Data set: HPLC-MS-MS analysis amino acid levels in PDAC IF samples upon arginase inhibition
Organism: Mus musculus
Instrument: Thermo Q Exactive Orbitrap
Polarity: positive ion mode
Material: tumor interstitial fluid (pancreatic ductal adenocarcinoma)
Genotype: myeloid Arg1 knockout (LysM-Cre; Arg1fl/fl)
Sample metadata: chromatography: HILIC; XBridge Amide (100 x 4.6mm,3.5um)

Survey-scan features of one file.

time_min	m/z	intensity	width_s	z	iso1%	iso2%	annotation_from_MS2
8.29	289.1436	2.5e6	10	1	9	4
8.29	104.0709	1.6e6	9	-	-	-
8.31	204.1228	5.0e6	10	1	11	-	C9H18NO4+
8.36	146.1650	1.1e6	16	1	7	-
8.36	282.1191	1.0e6	11	1	11	-
8.38	241.1543	3.0e6	18	1	12	-
8.38	203.2227	1.2e6	23	1	12	-
8.41	110.0269	9.3e6	6	-	-	-
8.41	90.0549	5.1e6	6	-	-	-
8.41	176.1391	1.6e6	13	1	7	-
8.41	104.9921	1.0e6	16	-	-	-
8.41	310.1127	9.8e5	10	1	11	-
8.41	120.9661	9.5e5	17	-	-	-
8.41	136.9400	9.2e5	23	-	-	-
8.43	64.0159	2.4e6	31	1	3	-
8.45	175.1074	1.7e6	11	-	-	-
8.48	162.1122	3.7e8	6	1	8	1	C7H16NO3+
8.48	110.0270	1.4e7	7	1	2	4
8.48	146.0810	1.2e6	13	1	9	-
8.48	247.1664	1.1e6	49	-	-	-
8.50	132.0666	7.4e6	11	1	6	-	C5H10NO3+
8.50	170.0323	6.8e6	4	-	-	-
8.50	83.0603	5.4e6	28	-	-	-
8.50	200.0680	2.9e6	11	1	8	8
8.50	105.1107	2.4e6	6	-	-	-
8.50	118.1225	1.2e6	13	-	-	-
8.52	184.0942	3.2e6	11	1	7	-
8.52	162.1052	2.7e6	13	-	-	-
8.52	162.1201	2.4e6	8	-	-	-
8.52	163.1096	1.5e6	13	-	-	-
8.52	162.1035	1.1e6	17	-	-	-
8.52	162.1221	8.2e5	14	-	-	-
8.55	323.2170	1.9e6	10	1	15	-
8.55	265.2117	8.1e5	10	1	18	-
8.57	132.0766	3.9e8	13	1	4	-
8.57	90.0549	7.1e7	14	1	3	-
8.57	170.0324	1.2e7	7	1	4	7
8.57	154.0585	9.8e6	11	1	4	-
8.57	94.0620	9.3e6	10	-	-	-
8.57	133.0737	4.1e6	13	1	5	-
8.57	136.0479	2.0e6	11	-	-	-
8.57	162.1177	2.0e6	13	-	-	-
8.57	131.0815	1.2e6	14	-	-	-
8.57	293.1815	8.2e5	10	-	-	-
8.60	263.1459	2.2e7	10	1	8	1
8.62	114.0661	3.8e6	10	-	-	-
8.62	132.0725	2.2e6	14	-	-	-
8.62	411.1607	1.2e6	8	1	17	-
8.64	419.2145	1.6e6	10	1	15	-
8.64	326.1072	8.7e5	13	-	-	-
8.67	389.1787	3.6e7	10	1	12	2
8.67	296.0654	3.1e7	16	1	8	7
8.67	280.0916	2.7e7	14	1	8	1
8.67	120.0654	2.1e7	14	1	5	-	C4H10NO3+
8.67	125.0759	1.4e7	14	-	-	-
8.67	102.0548	2.4e6	7	-	-	-
8.67	229.1543	1.0e6	34	1	14	-
8.67	258.1320	8.1e5	14	-	-	-
8.69	84.0443	1.6e6	6	1	6	-
8.69	74.0600	1.5e6	16	-	-	-
8.69	258.0913	1.4e6	14	-	-	-
8.71	154.0740	1.8e7	7	-	-	-
8.71	136.0636	1.6e6	7	-	-	-
8.74	258.1097	5.7e8	13	1	9	1
8.74	114.0661	3.9e6	9	1	6	-
8.74	172.0668	1.8e6	13	-	-	-
8.74	166.0530	1.7e6	13	1	7	-
8.74	148.0536	1.4e6	9	-	-	-
8.74	184.0730	1.2e6	13	-	-	-
8.74	90.0912	1.1e6	17	1	7	-
8.74	64.5264	8.0e5	17	-	-	-
8.76	148.0602	2.3e8	12	1	6	1	glutamic acid, C5H9NO4 [M+H]+
8.76	316.1625	5.6e6	12	1	11	-
8.76	258.0955	4.0e6	13	-	-	-
8.76	102.0549	3.0e6	7	1	5	-
8.76	149.0574	1.1e6	10	-	-	-
8.76	258.0874	8.2e5	14	-	-	-
8.78	84.0443	2.5e6	9	1	4	-
8.78	375.1631	1.0e6	12	1	11	-
8.81	118.0610	1.0e7	13	1	4	-
8.81	116.0705	7.5e6	26	-	-	-	C5H10NO2+
8.81	333.1778	3.6e6	7	1	10	-
8.81	207.1449	9.1e5	10	-	-	-
8.83	76.0393	6.1e6	13	1	3	-
8.83	118.0861	4.5e6	13	-	-	-	C5H12NO2+
8.83	171.0762	2.8e6	16	1	8	-
8.83	473.1650	1.1e6	9	1	15	-
8.83	79.0430	9.6e5	13	-	-	-
8.86	104.0705	3.9e6	13	1	5	-
8.86	137.0708	2.6e6	19	1	9	-
8.88	147.0763	1.4e8	12	1	0	1	C5H10N2O3 [M+H]+
8.88	130.0498	5.9e7	16	1	5	-
8.88	76.0757	2.6e7	7	1	3	-
8.88	134.0446	9.8e6	10	1	4	-	C4H7NO4 [M+H]+
8.88	148.0793	8.4e6	12	1	1	-
8.88	162.0758	5.0e6	10	1	6	-
8.88	185.0320	1.7e6	10	-	-	-
8.88	362.1314	1.4e6	9	1	9	-
8.88	169.0581	1.3e6	12	-	-	-
8.88	148.0731	1.1e6	10	1	6	-
8.91	146.1175	8.5e7	12	1	8	-
8.91	216.0629	5.2e7	12	1	5	1
8.91	151.1439	4.2e7	10	1	6	-
8.91	238.0447	3.5e6	12	1	5	-
8.91	139.0552	2.7e6	10	-	-	-
8.91	348.0695	2.4e6	13	1	11	-
8.91	198.0523	2.0e6	12	1	5	-
8.91	431.1182	1.8e6	9	1	11	-
8.91	260.0527	9.7e5	16	-	-	-
8.93	156.0766	4.5e7	6	1	7	-
8.93	76.0756	2.4e7	13	1	3	-
8.93	83.0603	5.5e6	17	-	-	-
8.93	114.0661	4.0e6	16	-	-	-
8.95	254.0187	3.7e6	12	1	5	7
8.98	165.0877	4.8e7	12	-	-	-
8.98	203.1014	5.9e6	12	-	-	-
8.98	118.0791	2.1e6	12	-	-	-
8.98	170.0922	1.6e6	20	1	9	-
8.98	396.1747	1.5e6	7	-	-	-
8.98	110.0712	1.4e6	12	1	6	-
9.00	160.1330	2.2e8	12	1	9	-
9.00	181.1194	1.1e8	12	1	1	1
9.00	164.0929	2.6e7	10	1	2	1
9.00	133.0607	2.1e7	12	1	4	-
9.00	176.1028	1.5e7	12	1	6	1
9.00	83.0603	5.7e6	42	-	-	-
9.00	106.0498	4.8e6	9	1	3	-	C3H7NO3 [M+H]+
9.00	159.0764	3.8e6	10	1	7	-
9.00	180.1162	3.7e6	10	-	-	-
9.00	182.1165	1.4e6	12	-	-	-
9.00	361.2314	1.3e6	9	-	-	-
9.00	156.0735	9.2e5	6	-	-	-
9.00	163.0895	8.3e5	10	-	-	-
9.03	79.9896	4.6e6	6	-	-	-
9.05	219.0753	4.2e7	10	1	1	6
9.05	214.0585	5.9e6	9	1	5	-
9.05	110.0569	2.9e6	13	-	-	-
9.05	218.0720	1.2e6	9	-	-	-
9.05	146.1650	9.0e5	9	-	-	-
9.08	126.1025	2.1e6	23	1	6	-
9.08	203.0436	1.5e6	10	-	-	-
9.08	120.1033	1.5e6	16	-	-	-
9.08	194.0324	1.4e6	10	1	8	9
9.08	203.2227	1.1e6	9	1	12	-
9.08	241.0571	9.1e5	10	-	-	-
9.10	257.0312	5.7e6	9	-	-	-
9.10	94.9295	3.3e6	6	-	-	-
9.10	208.9723	1.3e6	12	1	6	13
9.12	198.0889	6.5e6	6	1	8	6
9.12	181.9613	1.8e6	10	1	4	12
9.12	185.9684	8.2e5	10	-	-	-
9.17	479.0556	1.3e6	10	1	18	13
9.17	331.0443	1.1e6	10	1	11	-
9.22	176.8752	1.2e7	12	1	1	20
9.22	212.8421	1.7e6	9	-	-	-
9.22	372.8286	1.1e6	9	-	-	-
9.22	174.8863	1.1e6	9	-	-	-
9.22	114.8926	1.1e6	15	-	-	-
9.25	136.9401	1.8e8	10	1	2	15
9.25	234.9169	7.8e7	10	1	4	22
9.25	332.8936	3.8e7	10	1	6	28
9.25	430.8704	8.7e6	9	1	8	30
9.25	94.9295	5.4e6	9	-	-	-
9.25	166.9506	4.9e6	13	1	3	13
9.25	112.8956	3.5e6	15	-	-	-
9.25	290.8832	2.1e6	10	-	-	-
9.25	122.9244	1.6e6	13	-	-	-
9.25	318.8780	1.2e6	10	1	7	27
9.25	238.9131	1.2e6	10	-	-	-
9.25	336.8893	9.8e5	10	-	-	-
9.25	220.9013	9.7e5	10	-	-	-
9.25	308.8493	8.9e5	10	-	-	-
9.27	79.9896	1.7e7	7	1	2	10
9.27	140.9362	9.6e5	12	-	-	-
9.29	316.9197	3.7e7	9	1	7	21
9.29	414.8965	1.2e7	7	1	8	26
9.29	160.9012	5.5e6	9	-	-	-
9.29	274.9094	2.1e6	7	1	4	17
9.29	136.9346	1.3e6	14	-	-	-
9.29	356.8546	9.6e5	7	-	-	-
9.29	302.9042	9.3e5	9	-	-	-
9.32	218.9430	6.3e7	10	1	4	15
9.32	104.9922	1.8e7	4	-	-	-
9.32	64.0159	1.4e7	6	-	-	-
9.32	496.8996	3.3e6	9	1	10	9
9.32	340.8808	1.2e6	9	-	-	-
9.34	398.9225	1.3e7	9	1	9	19
9.34	79.9897	1.3e7	6	-	-	-
9.34	480.9256	7.2e6	7	1	11	21
9.34	258.9355	1.8e6	9	-	-	-
9.34	78.9556	1.4e6	11	-	-	-
9.36	120.9661	5.2e7	14	1	2	8
9.36	300.9458	5.2e7	9	1	6	14
9.36	382.9486	2.4e7	9	1	8	12
9.36	464.9516	1.3e7	9	1	10	14
9.36	144.9273	3.9e6	11	-	-	-
9.36	135.0027	2.9e6	6	-	-	-
9.36	150.9767	2.0e6	13	-	-	-
9.36	324.9069	1.7e6	9	-	-	-
9.36	161.9926	1.6e6	13	-	-	-
9.36	286.9303	1.1e6	9	1	7	13
9.36	180.9872	8.7e5	14	-	-	-
9.36	406.9097	8.1e5	7	-	-	-
9.39	202.9691	8.3e7	14	1	4	7
9.39	79.9896	1.6e7	10	-	-	-
9.39	242.9615	2.5e6	13	1	6	6
9.39	260.9277	8.2e5	13	-	-	-
9.41	284.9719	9.8e7	20	1	6	7
9.41	64.0159	5.1e7	7	-	-	-
9.41	308.9329	2.1e6	15	-	-	-
9.41	270.9564	2.1e6	15	1	7	8
9.44	366.9747	4.3e7	20	1	8	5
9.44	448.9777	2.4e7	20	1	11	6
9.44	390.9359	1.1e6	17	-	-	-
9.48	64.0159	5.9e7	4	1	3	-
9.48	105.9955	4.2e6	10	-	-	-
9.48	104.9966	1.0e6	30	-	-	-
9.51	187.0021	1.2e6	10	-	-	-
9.51	104.9880	1.2e6	10	-	-	-
9.53	64.0159	6.7e7	5	1	3	-
9.53	186.9858	1.8e6	11	-	-	-
9.53	269.0130	1.8e6	21	-	-	-
9.53	104.9959	1.4e6	49	-	-	-
9.53	186.9827	9.6e5	17	-	-	-
9.55	135.0027	4.9e6	11	1	4	-
9.55	187.0032	1.8e6	31	-	-	-
9.55	418.9881	1.2e6	38	-	-	-
9.55	217.0056	1.2e6	43	-	-	-
9.57	104.9922	2.2e8	14	-	-	-
9.57	299.0085	1.7e6	42	-	-	-
9.60	64.0159	7.1e7	10	-	-	-
9.60	90.9766	1.3e6	46	-	-	-
9.62	186.9951	3.1e8	46	1	4	1
9.62	268.9980	2.9e8	42	1	7	1
9.62	351.0007	1.2e8	39	1	9	2
9.62	433.0038	7.4e7	39	1	11	2
9.62	146.0187	4.4e7	51	1	4	1
9.62	105.0421	3.1e7	21	1	4	-
9.62	254.9826	5.4e6	39	1	6	-
9.62	172.9796	2.0e6	41	-	-	-
9.62	336.9851	1.6e6	39	1	12	-
9.65	228.0216	3.6e6	46	-	-	-
9.65	268.9861	2.5e6	39	-	-	-
9.65	186.9883	2.2e6	42	-	-	-
9.65	351.0232	8.7e5	38	-	-	-
9.65	268.9786	8.5e5	43	-	-	-
9.74	82.0263	9.9e5	56	-	-	-
9.76	165.0133	3.4e6	51	-	-	-
9.79	104.9922	2.2e8	10	1	2	-
9.79	64.0159	6.5e7	4	-	-	-
9.79	105.0421	3.0e7	15	-	-	-
9.79	187.0040	1.9e6	22	-	-	-
9.79	269.0132	1.8e6	17	-	-	-
9.88	64.0159	6.3e7	15	-	-	-
9.88	244.9537	2.1e6	49	-	-	-
9.88	326.9565	9.0e5	49	-	-	-
10.00	64.0159	5.3e7	9	-	-	-
10.04	207.9719	1.6e6	33	-	-	-
10.04	62.9819	1.5e6	13	-	-	-
10.04	80.9478	1.1e6	62	-	-	-
10.09	64.0159	4.9e7	7	-	-	-
10.16	226.9876	1.1e7	35	1	4	-
10.16	292.9592	9.7e6	34	1	5	-
10.16	374.9619	4.8e6	35	-	-	-
10.16	456.9650	2.0e6	32	-	-	-
10.21	270.9773	1.3e6	30	-	-	-
10.23	128.9534	2.0e7	30	1	1	1
10.23	185.9901	2.3e6	34	-	-	-
10.23	62.9819	2.3e6	11	-	-	-
10.23	79.9896	1.9e6	29	-	-	-
10.23	164.9299	1.4e6	41	-	-	-
10.26	64.0159	3.9e7	14	-	-	-
10.26	242.9615	1.7e6	24	1	4	5
10.26	250.9489	1.4e6	14	1	4	-
10.26	142.9480	1.3e6	43	-	-	-
10.28	164.0081	2.1e6	20	-	-	-
10.28	106.9714	1.2e6	27	-	-	-
10.28	210.9562	1.1e6	16	-	-	-
10.33	144.9273	4.2e6	23	-	-	-
10.33	228.0369	2.0e6	19	1	5	-
10.33	310.0398	1.5e6	13	1	8	-
10.35	78.9556	1.2e6	31	-	-	-
10.35	288.0579	1.1e6	17	1	9	-
10.38	104.1069	2.0e6	66	-	-	-
10.40	112.0868	2.3e7	15	1	6	-	C5H9N3 [M+H]+
10.40	126.1025	1.1e6	12	1	8	-
10.40	95.0603	9.6e5	16	1	5	-
10.50	206.0550	8.6e6	42	1	5	1
10.50	142.0263	4.9e6	65	1	2	-
10.60	114.0662	1.9e6	147	-	-	-
10.65	64.0159	3.6e6	24	-	-	-
10.88	184.0731	3.0e7	65	1	5	1	C5H15NO4P+
10.88	222.0290	2.3e6	64	1	5	7
10.88	90.0549	2.0e6	14	-	-	-
11.05	90.0549	1.9e6	37	-	-	-
11.31	81.0447	8.6e5	14	-	-	-
11.59	203.1500	9.5e6	17	1	8	-
11.62	81.0447	8.9e5	14	-	-	-
11.67	75.0756	3.1e6	12	-	-	-
11.69	83.0603	3.9e6	53	-	-	-
11.69	90.0549	1.9e6	13	-	-	-
11.69	118.0862	1.8e6	9	-	-	-
11.69	140.1020	1.0e6	11	-	-	-
11.69	81.0447	9.2e5	21	-	-	-
11.74	189.1343	9.5e5	24	-	-	-
11.74	140.1135	9.2e5	34	-	-	-
11.77	279.2082	8.2e5	19	-	-	-
11.79	121.0811	1.9e6	27	-	-	-
11.79	139.1108	1.5e6	30	1	18	14
11.82	140.1078	1.5e8	28	1	0	-
11.82	122.0844	5.3e7	27	1	0	-
11.82	122.0969	1.9e7	39	-	-	-
11.82	133.0971	5.8e6	28	-	-	-
11.82	139.1047	5.4e6	28	-	-	-
11.82	246.1809	3.9e6	19	1	11	-
11.82	75.0756	3.7e6	21	-	-	-
11.82	116.0705	3.7e6	136	-	-	-	C5H10NO2+
11.87	118.0862	1.8e6	6	-	-	-
11.92	83.0603	3.9e6	19	-	-	-
11.92	148.1159	1.2e6	9	1	3	-
11.92	60.0446	9.3e5	290	-	-	-
11.94	118.0862	1.8e6	63	-	-	-
11.97	175.1187	2.6e7	36	-	-	-	Arginine, C6H14N4O2 [M+H]+
11.97	357.2488	2.0e6	21	1	18	2
12.04	130.0862	5.8e6	31	1	6	-	C6H12NO2+
12.06	185.1269	2.7e7	36	-	-	-
12.06	147.1126	2.1e7	31	1	7	-
12.06	155.1268	9.9e6	31	-	-	-
12.09	189.1594	1.0e7	27	1	9	-
12.14	137.1034	1.5e6	30	-	-	-
12.16	176.1221	1.6e6	31	-	-	-
12.16	148.1161	1.3e6	7	-	-	-
12.16	184.1236	1.3e6	31	-	-	-
12.19	161.1282	3.5e6	28	1	7	-
12.39	83.0603	3.4e6	11	-	-	-
12.44	90.0549	1.8e6	48	-	-	-
12.76	81.0447	8.7e5	18	-	-	-
12.82	157.1698	2.0e6	54	-	-	-
13.10	122.0972	3.2e6	19	-	-	-
13.12	114.0662	1.3e6	19	-	-	-
13.15	118.0862	1.5e6	22	-	-	-	C5H12NO2+
13.35	116.0706	1.6e6	56	-	-	-	C5H10NO2+
13.35	114.0662	1.2e6	45	-	-	-
13.43	90.0550	1.4e6	97	-	-	-
13.46	83.0603	3.7e6	15	-	-	-
13.54	83.0603	3.6e6	15	-	-	-
13.77	81.0447	9.3e5	45	-	-	-
14.31	83.0604	4.0e6	8	-	-	-
14.49	83.0603	4.6e6	8	-	-	-
14.57	83.0603	3.9e6	6	-	-	-
14.80	83.0603	5.0e6	9	-	-	-
14.85	81.0447	1.0e6	39	-	-	-
14.93	83.0603	5.8e6	6	-	-	-
